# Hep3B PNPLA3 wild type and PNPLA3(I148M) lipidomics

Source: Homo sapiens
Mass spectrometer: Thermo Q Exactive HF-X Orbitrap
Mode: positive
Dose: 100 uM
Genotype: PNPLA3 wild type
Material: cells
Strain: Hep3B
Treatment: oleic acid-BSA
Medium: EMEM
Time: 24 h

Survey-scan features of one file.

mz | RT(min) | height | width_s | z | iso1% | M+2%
1597.1954 | 12.85 | 4.8e6 | 16 | 1 | 45 | 21
761.6300 | 12.85 | 1.7e6 | 9 | - | - | -
839.6247 | 12.85 | 1.4e6 | 16 | - | - | -
738.6496 | 12.87 | 3.4e6 | 10 | - | - | -
751.5429 | 12.87 | 1.5e6 | 10 | - | - | -
765.5458 | 12.88 | 1.8e6 | 11 | - | - | -
1596.1937 | 12.90 | 4.8e6 | 15 | - | - | -
1510.0850 | 12.90 | 2.4e6 | 4 | 1 | 108 | -
739.6431 | 12.90 | 1.7e6 | 7 | - | - | -
782.5059 | 12.90 | 1.3e6 | 8 | - | - | -
1881.8989 | 12.91 | 1.9e6 | 5 | - | - | -
1903.4172 | 12.91 | 1.4e6 | 6 | - | - | -
836.5692 | 12.91 | 1.3e6 | 9 | - | - | -
764.5423 | 12.92 | 4.3e6 | 13 | - | - | -
750.5248 | 12.92 | 3.4e6 | 8 | - | - | -
537.5347 | 12.94 | 1.2e6 | 4 | - | - | -
302.7891 | 12.94 | 1.1e6 | 13 | - | - | -
1540.1182 | 12.95 | 3.5e6 | 12 | 1 | 43 | -
214.4604 | 12.95 | 2.7e6 | 26 | - | - | -
864.6378 | 12.95 | 1.1e6 | 7 | - | - | -
794.5244 | 12.95 | 1.1e6 | 7 | - | - | -
862.6309 | 12.97 | 5.5e6 | 25 | - | - | -
1000.8995 | 12.97 | 2.3e6 | 9 | 1 | 62 | -
1563.1192 | 12.98 | 6.5e6 | 11 | - | - | -
800.6152 | 12.98 | 3.6e6 | 10 | 1 | 58 | -
760.5037 | 12.98 | 2.2e6 | 11 | - | - | -
1534.0978 | 12.98 | 2.0e6 | 3 | 1 | 109 | -
817.3872 | 12.98 | 1.1e6 | 8 | - | - | -
1578.1479 | 13.00 | 4.6e6 | 9 | 1 | 109 | 91
816.5763 | 13.00 | 4.5e6 | 30 | 1 | 63 | -
1557.1585 | 13.00 | 3.7e6 | 12 | - | - | -
1565.1264 | 13.00 | 1.6e6 | 13 | - | - | -
1921.8838 | 13.01 | 2.4e6 | 3 | - | - | -
1005.8559 | 13.01 | 1.7e6 | 9 | 1 | 74 | -
806.5047 | 13.01 | 1.6e6 | 8 | - | - | -
1931.8795 | 13.01 | 1.6e6 | 4 | 1 | 86 | -
628.5065 | 13.01 | 1.1e6 | 9 | - | - | -
763.3554 | 13.03 | 2.2e6 | 9 | - | - | -
768.1660 | 13.03 | 1.8e6 | 4 | - | - | -
1931.3847 | 13.03 | 1.7e6 | 6 | - | - | -
1908.8812 | 13.03 | 1.2e6 | 8 | - | - | -
1558.0946 | 13.04 | 6.8e6 | 7 | 1 | 109 | 54
1486.0843 | 13.04 | 2.2e6 | 10 | 1 | 112 | -
1920.3758 | 13.04 | 1.8e6 | 5 | 2 | 138 | -
1502.1161 | 13.04 | 1.5e6 | 10 | - | - | -
1588.1312 | 13.04 | 1.3e6 | 10 | 1 | 77 | -
1604.1613 | 13.04 | 1.2e6 | 10 | 1 | 78 | -
963.9053 | 13.05 | 5.4e6 | 10 | 1 | 70 | 24
762.3669 | 13.05 | 4.6e6 | 8 | - | - | -
774.8155 | 13.05 | 4.3e6 | 8 | - | - | -
775.8324 | 13.05 | 2.4e6 | 7 | - | - | -
1929.8963 | 13.05 | 1.7e6 | 7 | - | - | -
1584.1185 | 13.05 | 1.2e6 | 16 | - | - | -
1562.1152 | 13.07 | 6.3e6 | 12 | - | - | -
1542.1425 | 13.07 | 1.1e6 | 8 | - | - | -
1479.1196 | 13.07 | 6.2e5 | 8 | - | - | -
1564.1228 | 13.08 | 3.8e6 | 12 | - | - | -
888.6463 | 13.08 | 1.1e6 | 13 | - | - | -
783.6373 | 13.08 | 9.0e5 | 13 | - | - | -
786.9969 | 13.08 | 7.7e5 | 17 | - | - | -
653.5490 | 13.10 | 4.0e6 | 8 | 1 | 39 | -
760.6663 | 13.10 | 2.2e6 | 24 | - | - | -
787.5351 | 13.10 | 1.7e6 | 16 | - | - | -
537.5352 | 13.10 | 1.6e6 | 13 | - | - | -
1585.1209 | 13.10 | 1.3e6 | 4 | - | - | -
934.6369 | 13.10 | 1.2e6 | 6 | - | - | -
657.5826 | 13.10 | 1.1e6 | 4 | - | - | -
672.5250 | 13.10 | 8.3e5 | 15 | - | - | -
578.5221 | 13.10 | 7.4e5 | 9 | - | - | -
733.6209 | 13.11 | 3.3e6 | 12 | 1 | 43 | -
766.7532 | 13.11 | 1.6e6 | 18 | - | - | -
754.4903 | 13.11 | 1.6e6 | 14 | - | - | -
1576.1393 | 13.11 | 1.5e6 | 7 | 1 | 116 | -
1551.1265 | 13.11 | 1.1e6 | 11 | - | - | -
540.5344 | 13.11 | 1.1e6 | 4 | - | - | -
755.4798 | 13.11 | 7.6e5 | 11 | - | - | -
767.7702 | 13.11 | 7.1e5 | 9 | - | - | -
828.5738 | 13.13 | 9.7e5 | 10 | - | - | -
658.5400 | 13.16 | 4.9e6 | 11 | 1 | 53 | -
866.5896 | 13.16 | 1.5e6 | 11 | 1 | 63 | -
663.4942 | 13.16 | 8.3e5 | 5 | - | - | -
832.5826 | 13.17 | 4.3e6 | 22 | 1 | 53 | -
339.2890 | 13.17 | 2.9e6 | 10 | 1 | 28 | -
787.5183 | 13.17 | 2.0e6 | 22 | - | - | -
1449.0886 | 13.17 | 1.3e6 | 8 | 1 | 107 | 51
864.6381 | 13.17 | 1.2e6 | 11 | - | - | -
630.5526 | 13.17 | 8.6e5 | 11 | - | - | -
777.5641 | 13.17 | 8.2e5 | 8 | - | - | -
689.5112 | 13.18 | 3.9e6 | 7 | 1 | 54 | -
667.5290 | 13.18 | 2.5e6 | 10 | 1 | 47 | -
703.5739 | 13.18 | 1.4e6 | 39 | - | - | -
804.6204 | 13.18 | 8.6e5 | 21 | 1 | 69 | -
786.1874 | 13.18 | 8.3e5 | 16 | - | - | -
385.2732 | 13.18 | 8.1e5 | 8 | - | - | -
787.4939 | 13.18 | 7.8e5 | 6 | - | - | -
848.5558 | 13.18 | 5.7e5 | 4 | - | - | -
824.5563 | 13.20 | 3.5e6 | 23 | 1 | 49 | -
705.4850 | 13.20 | 2.2e6 | 9 | 1 | 66 | 29
1475.1051 | 13.20 | 1.9e6 | 8 | 1 | 97 | 47
813.5484 | 13.20 | 1.0e6 | 27 | - | - | -
550.6285 | 13.22 | 2.5e6 | 11 | - | - | -
794.6049 | 13.22 | 1.8e6 | 17 | 1 | 58 | -
804.5744 | 13.22 | 1.6e6 | 20 | - | - | -
786.7348 | 13.22 | 1.0e6 | 10 | - | - | -
858.5973 | 13.22 | 8.8e5 | 17 | - | - | -
538.5384 | 13.22 | 6.3e5 | 37 | - | - | -
786.7810 | 13.22 | 5.7e5 | 17 | - | - | -
754.6160 | 13.23 | 1.6e6 | 55 | - | - | -
551.6313 | 13.23 | 1.5e6 | 6 | - | - | -
831.6396 | 13.23 | 1.2e6 | 19 | - | - | -
1352.8764 | 13.23 | 8.9e5 | 6 | - | - | -
788.5206 | 13.23 | 7.8e5 | 9 | - | - | -
782.6053 | 13.23 | 7.3e5 | 27 | - | - | -
760.9633 | 13.23 | 5.0e5 | 8 | - | - | -
766.5355 | 13.24 | 4.9e6 | 10 | 1 | 48 | -
1335.8505 | 13.24 | 1.3e6 | 8 | 1 | 76 | -
1552.1295 | 13.24 | 1.1e6 | 16 | - | - | -
1506.1389 | 13.24 | 9.9e5 | 13 | - | - | -
1533.1569 | 13.24 | 9.4e5 | 8 | - | - | -
826.5585 | 13.24 | 9.2e5 | 25 | - | - | -
1488.1002 | 13.26 | 1.4e6 | 7 | 1 | 104 | 62
566.5503 | 13.26 | 1.0e6 | 7 | 1 | 49 | -
634.5407 | 13.26 | 6.8e5 | 11 | - | - | -
753.5527 | 13.26 | 5.1e5 | 5 | - | - | -
1148.7663 | 13.27 | 2.2e6 | 6 | 1 | 43 | -
1357.8335 | 13.27 | 9.7e5 | 7 | - | - | -
752.5591 | 13.27 | 9.3e5 | 11 | - | - | -
1518.1449 | 13.27 | 8.5e5 | 11 | 1 | 90 | -
796.0756 | 13.27 | 5.6e5 | 11 | - | - | -
809.6502 | 13.29 | 3.4e6 | 17 | 1 | 40 | -
282.2790 | 13.29 | 9.4e5 | 11 | - | - | -
1569.1587 | 13.29 | 7.0e5 | 9 | - | - | -
658.5095 | 13.32 | 1.6e6 | 52 | - | - | -
840.5794 | 13.32 | 9.4e5 | 15 | - | - | -
876.5695 | 13.33 | 8.4e5 | 21 | 1 | 68 | -
944.5568 | 13.33 | 7.6e5 | 19 | - | - | -
934.6364 | 13.33 | 5.9e5 | 4 | - | - | -
785.0855 | 13.33 | 5.6e5 | 18 | - | - | -
830.6372 | 13.35 | 1.9e6 | 21 | - | - | -
913.5772 | 13.35 | 1.2e6 | 6 | 1 | 46 | -
805.5771 | 13.35 | 1.2e6 | 20 | - | - | -
1568.1548 | 13.35 | 6.2e5 | 18 | - | - | -
798.0924 | 13.35 | 6.2e5 | 16 | - | - | -
786.1984 | 13.35 | 5.9e5 | 9 | - | - | -
779.5647 | 13.36 | 1.5e6 | 8 | - | - | -
829.6785 | 13.36 | 1.1e6 | 12 | 1 | 55 | -
1027.9122 | 13.36 | 9.9e5 | 20 | - | - | -
214.4644 | 13.36 | 8.9e5 | 6 | - | - | -
716.5521 | 13.36 | 8.4e5 | 24 | - | - | -
802.5749 | 13.36 | 8.2e5 | 8 | - | - | -
842.5899 | 13.36 | 8.1e5 | 12 | - | - | -
841.5809 | 13.36 | 6.3e5 | 15 | - | - | -
767.7694 | 13.36 | 5.3e5 | 11 | - | - | -
818.6053 | 13.38 | 6.6e6 | 15 | 1 | 59 | 19
891.5957 | 13.38 | 2.6e6 | 7 | 1 | 71 | 25
799.6022 | 13.38 | 1.6e6 | 16 | - | - | -
771.6336 | 13.38 | 1.6e6 | 15 | 1 | 56 | -
759.6358 | 13.38 | 7.6e5 | 21 | - | - | -
704.5775 | 13.38 | 5.8e5 | 27 | - | - | -
1279.8244 | 13.39 | 1.6e6 | 6 | 1 | 77 | 41
1006.8599 | 13.39 | 8.1e5 | 24 | 1 | 43 | -
1563.1528 | 13.39 | 5.4e5 | 4 | - | - | -
850.5645 | 13.41 | 7.3e5 | 10 | - | - | -
730.6596 | 13.41 | 5.1e5 | 18 | - | - | -
798.5414 | 13.42 | 2.0e6 | 25 | 1 | 57 | -
745.6568 | 13.42 | 1.5e6 | 14 | 1 | 53 | -
793.0929 | 13.42 | 1.1e6 | 14 | - | - | -
1106.7545 | 13.43 | 2.3e6 | 7 | 1 | 72 | 27
614.4834 | 13.43 | 1.8e6 | 86 | - | - | -
1123.7809 | 13.43 | 5.9e5 | 5 | 1 | 64 | -
835.6678 | 13.43 | 5.2e5 | 10 | - | - | -
834.5979 | 13.45 | 7.3e6 | 40 | 1 | 51 | -
708.6088 | 13.45 | 5.7e5 | 19 | - | - | -
563.4640 | 13.46 | 3.4e6 | 6 | 1 | 42 | -
1375.0729 | 13.46 | 1.3e6 | 11 | 1 | 89 | 41
1309.8325 | 13.46 | 1.3e6 | 5 | 1 | 81 | -
1349.0575 | 13.46 | 1.3e6 | 8 | 1 | 96 | 51
780.1874 | 13.46 | 1.2e6 | 16 | - | - | -
628.4989 | 13.46 | 1.1e6 | 75 | - | - | -
579.4378 | 13.46 | 9.2e5 | 6 | 1 | 39 | -
1103.9396 | 13.46 | 8.5e5 | 5 | - | - | -
745.6212 | 13.48 | 5.3e6 | 17 | 1 | 49 | 14
1129.9549 | 13.48 | 3.3e6 | 6 | 1 | 76 | 31
558.5091 | 13.48 | 1.4e6 | 6 | 1 | 37 | -
523.4720 | 13.48 | 1.1e6 | 4 | - | - | -
849.6195 | 13.48 | 7.7e5 | 15 | - | - | -
1326.8611 | 13.48 | 6.0e5 | 7 | - | - | -
806.5680 | 13.49 | 3.6e6 | 9 | 1 | 57 | -
664.4572 | 13.49 | 1.2e6 | 62 | - | - | -
1535.1802 | 13.49 | 5.5e5 | 11 | - | - | -
285.2421 | 13.51 | 4.9e6 | 8 | 1 | 20 | -
605.4537 | 13.52 | 6.2e6 | 8 | 1 | 41 | 12
549.4873 | 13.52 | 5.6e6 | 8 | 1 | 39 | 7
986.7129 | 13.52 | 1.4e6 | 8 | 1 | 63 | -
850.6305 | 13.52 | 1.0e6 | 40 | - | - | -
1148.7674 | 13.52 | 6.8e5 | 6 | 1 | 61 | -
889.6513 | 13.52 | 5.2e5 | 27 | - | - | -
1080.7394 | 13.54 | 2.3e6 | 9 | 1 | 75 | -
848.6155 | 13.54 | 1.5e6 | 16 | - | - | -
846.5997 | 13.54 | 1.1e6 | 8 | 1 | 56 | -
1205.9860 | 13.54 | 1.1e6 | 7 | 1 | 92 | -
1151.0138 | 13.54 | 9.3e5 | 5 | 1 | 87 | -
1171.9462 | 13.54 | 8.1e5 | 5 | 1 | 91 | -
567.4971 | 13.54 | 5.3e5 | 6 | - | - | -
755.6202 | 13.54 | 5.0e5 | 17 | - | - | -
706.5376 | 13.55 | 3.1e6 | 13 | 1 | 47 | -
639.4953 | 13.57 | 6.0e6 | 12 | 1 | 40 | 14
655.4690 | 13.57 | 2.1e6 | 10 | 1 | 46 | 31
676.5267 | 13.57 | 9.1e5 | 6 | - | - | -
740.5560 | 13.57 | 8.1e5 | 21 | - | - | -
634.5400 | 13.58 | 6.9e6 | 10 | 1 | 46 | 12
313.2733 | 13.58 | 2.6e6 | 17 | - | - | -
1232.0021 | 13.58 | 2.3e6 | 7 | 1 | 82 | -
1451.1044 | 13.58 | 6.5e5 | 5 | 1 | 92 | -
713.6553 | 13.58 | 6.2e5 | 52 | - | - | -
287.2366 | 13.60 | 8.9e5 | 7 | - | - | -
934.6365 | 13.60 | 8.7e5 | 4 | - | - | -
1534.1776 | 13.60 | 6.8e5 | 18 | - | - | -
1401.0884 | 13.60 | 6.2e5 | 24 | - | - | -
655.5641 | 13.60 | 5.2e5 | 9 | - | - | -
724.5178 | 13.60 | 5.1e5 | 17 | - | - | -
617.5497 | 13.61 | 1.2e6 | 10 | 1 | 56 | -
1308.0338 | 13.61 | 8.3e5 | 6 | 1 | 116 | -
700.6066 | 13.61 | 8.1e5 | 43 | - | - | -
643.5289 | 13.63 | 6.2e6 | 7 | 1 | 50 | 10
524.5397 | 13.63 | 5.2e6 | 6 | 1 | 39 | 8
361.2733 | 13.63 | 1.9e6 | 8 | 1 | 38 | -
780.5507 | 13.63 | 1.2e6 | 13 | 1 | 61 | -
841.6409 | 13.63 | 9.2e5 | 20 | - | - | -
1234.0089 | 13.63 | 9.1e5 | 9 | - | - | -
625.5186 | 13.63 | 8.2e5 | 8 | - | - | -
1364.0768 | 13.63 | 7.5e5 | 20 | - | - | -
1518.1458 | 13.63 | 7.0e5 | 13 | 1 | 91 | -
626.5219 | 13.63 | 5.8e5 | 6 | - | - | -
818.6429 | 13.63 | 5.0e5 | 31 | - | - | -
702.5422 | 13.64 | 6.1e6 | 11 | 1 | 39 | 12
1258.0181 | 13.64 | 3.4e6 | 7 | 1 | 87 | 38
770.6032 | 13.64 | 3.3e6 | 20 | - | - | -
591.5340 | 13.64 | 2.6e6 | 9 | 1 | 40 | -
653.5495 | 13.64 | 1.2e6 | 7 | 1 | 61 | -
1389.0894 | 13.64 | 1.0e6 | 15 | - | - | -
1556.1597 | 13.64 | 8.9e5 | 7 | - | - | -
755.5390 | 13.64 | 8.4e5 | 13 | - | - | -
1564.1306 | 13.64 | 8.1e5 | 7 | 1 | 81 | 110
766.5714 | 13.64 | 7.6e5 | 20 | - | - | -
850.5683 | 13.64 | 6.7e5 | 9 | - | - | -
1440.1076 | 13.64 | 6.1e5 | 9 | - | - | -
1529.1340 | 13.64 | 6.1e5 | 8 | - | - | -
1554.1436 | 13.64 | 5.0e5 | 7 | - | - | -
797.6532 | 13.66 | 4.2e6 | 16 | 1 | 51 | 13
1540.1313 | 13.66 | 1.5e6 | 7 | 1 | 101 | 52
658.5955 | 13.66 | 7.0e5 | 72 | - | - | -
812.5626 | 13.66 | 5.5e5 | 22 | 1 | 53 | -
822.6349 | 13.66 | 5.4e5 | 15 | - | - | -
629.5499 | 13.67 | 5.3e6 | 9 | 1 | 52 | -
860.6138 | 13.67 | 1.6e6 | 17 | 1 | 50 | -
1363.0740 | 13.67 | 9.6e5 | 15 | - | - | -
1502.1155 | 13.67 | 9.4e5 | 6 | 1 | 122 | -
780.9426 | 13.67 | 7.5e5 | 16 | - | - | -
768.3349 | 13.67 | 7.3e5 | 14 | - | - | -
1149.7961 | 13.67 | 7.1e5 | 6 | - | - | -
1402.0919 | 13.67 | 6.8e5 | 15 | 1 | 69 | -
1582.1752 | 13.67 | 6.7e5 | 8 | 1 | 59 | -
703.6546 | 13.67 | 6.2e5 | 62 | - | - | -
792.5505 | 13.69 | 4.7e6 | 9 | 1 | 47 | -
1132.7709 | 13.69 | 3.2e6 | 7 | 1 | 79 | 28
754.5350 | 13.69 | 1.7e6 | 12 | - | - | -
1544.1626 | 13.69 | 1.6e6 | 8 | 1 | 91 | -
1528.1291 | 13.69 | 8.7e5 | 5 | - | - | -
1390.0932 | 13.69 | 8.3e5 | 16 | 1 | 63 | -
1530.1431 | 13.69 | 7.6e5 | 9 | - | - | -
1154.7535 | 13.69 | 7.4e5 | 5 | - | - | -
1560.1948 | 13.69 | 6.5e5 | 27 | - | - | -
1571.1821 | 13.69 | 6.1e5 | 10 | - | - | -
840.6374 | 13.70 | 4.5e6 | 18 | - | - | -
728.5585 | 13.70 | 3.2e6 | 11 | 1 | 56 | -
815.6251 | 13.70 | 2.8e6 | 47 | - | - | -
803.6250 | 13.70 | 2.0e6 | 19 | - | - | -
696.6497 | 13.70 | 1.8e6 | 7 | 1 | 50 | -
314.2769 | 13.70 | 6.3e5 | 19 | - | - | -
851.6335 | 13.70 | 5.9e5 | 35 | - | - | -
1181.9862 | 13.72 | 4.8e6 | 13 | 1 | 67 | 38
774.6665 | 13.72 | 9.9e5 | 20 | - | - | -
468.3892 | 13.72 | 8.1e5 | 36 | - | - | -
419.3152 | 13.72 | 5.7e5 | 53 | - | - | -
1197.9606 | 13.72 | 5.7e5 | 11 | - | - | -
669.5449 | 13.73 | 3.6e6 | 7 | 1 | 42 | 10
707.5003 | 13.73 | 3.6e6 | 8 | 1 | 52 | 22
214.4592 | 13.73 | 9.7e5 | 19 | - | - | -
1177.0301 | 13.73 | 5.7e5 | 13 | - | - | -
387.2890 | 13.75 | 1.1e6 | 7 | - | - | -
651.5345 | 13.75 | 5.5e5 | 6 | - | - | -
775.6864 | 13.75 | 5.0e5 | 5 | - | - | -
1284.0338 | 13.76 | 1.3e6 | 7 | 1 | 94 | 37
575.5028 | 13.78 | 7.7e6 | 14 | 1 | 39 | 12
311.2577 | 13.78 | 7.0e6 | 14 | 1 | 22 | -
663.4530 | 13.78 | 2.8e6 | 67 | - | - | -
340.2924 | 13.78 | 2.6e6 | 20 | - | - | -
1203.0467 | 13.78 | 1.5e6 | 6 | 1 | 85 | 33
482.4049 | 13.78 | 1.4e6 | 65 | - | - | -
593.5133 | 13.78 | 1.2e6 | 6 | - | - | -
1223.9760 | 13.78 | 1.1e6 | 6 | 1 | 73 | 48
1323.8516 | 13.78 | 6.9e5 | 7 | 1 | 88 | -
1263.8299 | 13.78 | 5.6e5 | 7 | 1 | 107 | -
677.4663 | 13.78 | 5.3e5 | 9 | - | - | -
868.6060 | 13.78 | 5.1e5 | 20 | 1 | 74 | -
822.5973 | 13.79 | 6.6e6 | 13 | 1 | 54 | -
771.6367 | 13.79 | 1.2e6 | 20 | 1 | 68 | -
712.5869 | 13.79 | 6.8e5 | 6 | - | - | -
680.4796 | 13.81 | 1.3e6 | 74 | - | - | -
1136.7657 | 13.81 | 6.3e5 | 5 | - | - | -
902.8171 | 13.84 | 2.1e6 | 5 | - | - | -
847.6894 | 13.84 | 1.2e6 | 14 | 1 | 63 | -
842.5937 | 13.84 | 9.3e5 | 16 | 1 | 59 | -
794.6052 | 13.85 | 5.3e6 | 19 | 1 | 53 | -
890.6364 | 13.85 | 1.3e6 | 9 | 1 | 57 | 21
641.5484 | 13.85 | 5.4e5 | 7 | - | - | -
550.5555 | 13.87 | 2.0e6 | 5 | 1 | 36 | -
970.7191 | 13.87 | 1.0e6 | 8 | 1 | 59 | 26
683.6567 | 13.87 | 8.8e5 | 46 | - | - | -
886.6283 | 13.87 | 8.2e5 | 12 | 1 | 55 | -
1181.0389 | 13.88 | 1.9e6 | 6 | 1 | 84 | 28
438.3786 | 13.88 | 8.2e5 | 67 | - | - | -
1106.7552 | 13.90 | 1.8e6 | 8 | 1 | 64 | 26
610.5850 | 13.90 | 1.6e6 | 6 | 1 | 41 | -
588.5323 | 13.91 | 7.5e6 | 7 | 1 | 40 | 9
778.5747 | 13.91 | 3.3e6 | 8 | 1 | 56 | 9
604.5060 | 13.91 | 7.6e5 | 7 | 1 | 50 | -
530.5294 | 13.91 | 6.0e5 | 7 | - | - | -
824.6147 | 13.93 | 3.8e6 | 18 | 1 | 59 | -
1234.0179 | 13.93 | 2.6e6 | 7 | 1 | 81 | 40
1207.0544 | 13.93 | 1.6e6 | 5 | 1 | 86 | -
313.2734 | 13.93 | 1.3e6 | 7 | 1 | 18 | -
540.4469 | 13.93 | 1.1e6 | 76 | - | - | -
452.3942 | 13.93 | 6.1e5 | 56 | - | - | -
686.6267 | 13.95 | 4.4e6 | 68 | 1 | 32 | -
667.6133 | 13.95 | 1.9e6 | 64 | - | - | -
657.5927 | 13.95 | 1.3e6 | 59 | - | - | -
684.6110 | 13.95 | 1.1e6 | 52 | - | - | -
313.3210 | 13.95 | 1.0e6 | 49 | - | - | -
496.4204 | 13.95 | 9.0e5 | 75 | - | - | -
742.5728 | 13.95 | 7.9e5 | 26 | - | - | -
708.6091 | 13.95 | 7.8e5 | 29 | - | - | -
338.3414 | 13.95 | 5.3e5 | 34 | - | - | -
339.2892 | 13.96 | 4.9e6 | 7 | 1 | 24 | -
820.6214 | 13.96 | 4.8e6 | 29 | 1 | 52 | 12
682.6532 | 13.96 | 3.0e6 | 69 | - | - | -
827.6334 | 13.96 | 1.5e6 | 27 | 1 | 25 | -
337.2734 | 13.98 | 5.3e6 | 7 | 1 | 25 | -
1260.0339 | 13.98 | 5.2e6 | 6 | 1 | 90 | 41
601.5188 | 13.98 | 4.3e6 | 7 | 1 | 44 | -
703.6256 | 13.98 | 2.8e6 | 65 | 1 | 24 | -
619.5295 | 13.98 | 2.4e6 | 7 | 1 | 40 | -
274.2738 | 13.98 | 2.3e6 | 35 | 1 | 20 | -
665.6549 | 13.98 | 2.1e6 | 60 | - | - | -
1052.6920 | 13.98 | 8.6e5 | 7 | 1 | 64 | 22
668.6167 | 13.99 | 1.0e6 | 59 | - | - | -
663.5659 | 13.99 | 1.0e6 | 7 | 1 | 29 | -
603.4960 | 13.99 | 5.4e5 | 9 | - | - | -
707.6052 | 14.01 | 1.5e6 | 31 | - | - | -
1011.9056 | 14.01 | 1.3e6 | 16 | - | - | -
699.6030 | 14.01 | 1.2e6 | 71 | - | - | -
666.6012 | 14.01 | 1.0e6 | 58 | - | - | -
1237.8139 | 14.01 | 6.8e5 | 5 | 1 | 74 | -
723.6014 | 14.02 | 3.2e6 | 29 | 1 | 46 | -
702.6510 | 14.04 | 1.2e6 | 65 | - | - | -
1028.9180 | 14.04 | 8.8e5 | 25 | 1 | 47 | -
290.2688 | 14.04 | 5.6e5 | 46 | - | - | -
384.3256 | 14.04 | 5.2e5 | 57 | - | - | -
745.6551 | 14.05 | 3.3e6 | 26 | 1 | 40 | 13
729.6605 | 14.05 | 1.6e6 | 26 | 1 | 40 | -
902.8173 | 14.05 | 9.5e5 | 5 | - | - | -
1012.9093 | 14.05 | 7.6e5 | 18 | 1 | 44 | -
725.6873 | 14.05 | 5.7e5 | 24 | 1 | 54 | -
666.6582 | 14.07 | 8.7e5 | 40 | - | - | -
271.1514 | 14.07 | 8.1e5 | 20 | - | - | -
718.6456 | 14.08 | 1.2e6 | 43 | - | - | -
1027.9125 | 14.08 | 1.1e6 | 26 | - | - | -
352.2456 | 14.08 | 7.2e5 | 23 | - | - | -
748.6134 | 14.10 | 3.0e6 | 23 | - | - | -
665.5116 | 14.10 | 1.2e6 | 7 | 1 | 52 | -
818.5664 | 14.11 | 2.2e6 | 7 | 1 | 55 | -
768.5878 | 14.11 | 2.1e6 | 25 | 1 | 45 | -
692.5295 | 14.11 | 1.8e6 | 10 | - | - | -
655.5655 | 14.11 | 1.7e6 | 7 | 1 | 44 | -
641.5977 | 14.11 | 1.2e6 | 8 | 1 | 47 | -
660.5558 | 14.11 | 1.1e6 | 6 | 1 | 42 | -
658.6247 | 14.11 | 8.2e5 | 14 | 1 | 45 | -
584.4726 | 14.13 | 1.1e6 | 75 | - | - | -
868.5805 | 14.13 | 8.2e5 | 6 | 1 | 46 | -
732.5898 | 14.13 | 8.0e5 | 14 | 1 | 57 | -
640.5630 | 14.13 | 7.8e5 | 6 | 1 | 65 | -
600.5716 | 14.13 | 7.5e5 | 6 | 1 | 47 | -
618.5813 | 14.13 | 7.3e5 | 5 | 1 | 52 | -
717.6130 | 14.13 | 5.7e5 | 51 | - | - | -
772.6212 | 14.14 | 3.5e6 | 20 | 1 | 49 | -
733.5163 | 14.14 | 1.9e6 | 6 | 1 | 60 | -
369.3513 | 14.14 | 8.6e5 | 8 | 1 | 31 | -
719.6492 | 14.14 | 7.4e5 | 56 | - | - | -
749.6165 | 14.14 | 6.1e5 | 15 | - | - | -
